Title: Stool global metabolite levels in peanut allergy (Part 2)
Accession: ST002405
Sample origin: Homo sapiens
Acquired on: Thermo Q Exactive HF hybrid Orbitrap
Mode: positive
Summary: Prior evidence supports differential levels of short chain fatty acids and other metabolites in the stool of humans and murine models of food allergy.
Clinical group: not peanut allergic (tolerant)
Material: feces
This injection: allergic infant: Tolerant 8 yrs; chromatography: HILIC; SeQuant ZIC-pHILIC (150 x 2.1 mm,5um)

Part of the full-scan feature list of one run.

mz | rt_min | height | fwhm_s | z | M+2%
227.047 | 6.94 | 1.7e5 | 10 | - | -
143.692 | 6.94 | 1.7e5 | 12 | - | -
226.091 | 6.94 | 1.7e5 | 11 | - | -
237.088 | 6.94 | 1.6e5 | 36 | - | -
379.169 | 6.94 | 1.6e5 | 20 | - | -
210.077 | 6.94 | 1.5e5 | 20 | - | -
339.153 | 6.94 | 1.5e5 | 28 | - | -
284.125 | 6.94 | 1.5e5 | 13 | - | -
326.039 | 6.94 | 1.4e5 | 24 | - | -
144.514 | 6.94 | 1.3e5 | 6 | - | -
323.146 | 6.94 | 1.3e5 | 10 | - | -
123.041 | 6.94 | 1.3e5 | 9 | - | -
227.128 | 6.94 | 1.3e5 | 16 | - | -
287.159 | 6.94 | 1.2e5 | 38 | - | -
115.076 | 6.94 | 1.2e5 | 9 | - | -
209.122 | 6.94 | 1.2e5 | 20 | - | -
283.153 | 6.94 | 1.1e5 | 24 | - | -
272.150 | 6.94 | 1.1e5 | 29 | - | -
140.669 | 6.94 | 1.1e5 | 15 | - | -
281.113 | 6.94 | 9.9e4 | 9 | - | -
343.150 | 6.94 | 9.9e4 | 25 | - | -
186.087 | 6.97 | 3.2e5 | 21 | - | -
146.981 | 6.97 | 2.8e5 | 29 | - | -
100.076 | 6.97 | 2.7e5 | 9 | - | -
184.061 | 6.97 | 2.5e5 | 44 | - | -
204.087 | 6.97 | 2.4e5 | 14 | - | -
150.076 | 6.97 | 2.3e5 | 16 | - | -
105.066 | 6.97 | 2.2e5 | 15 | - | -
297.143 | 6.97 | 2.0e5 | 24 | - | -
273.146 | 6.97 | 1.5e5 | 24 | - | -
138.055 | 6.97 | 1.5e5 | 18 | - | -
183.088 | 6.97 | 1.4e5 | 16 | - | -
304.137 | 6.97 | 1.4e5 | 14 | - | -
231.085 | 6.97 | 1.4e5 | 5 | - | -
226.118 | 6.97 | 1.4e5 | 24 | - | -
115.087 | 6.97 | 1.4e5 | 16 | - | -
145.086 | 6.97 | 1.3e5 | 22 | - | -
239.104 | 6.97 | 1.3e5 | 37 | - | -
120.066 | 6.97 | 1.3e5 | 17 | - | -
246.152 | 6.97 | 1.3e5 | 18 | - | -
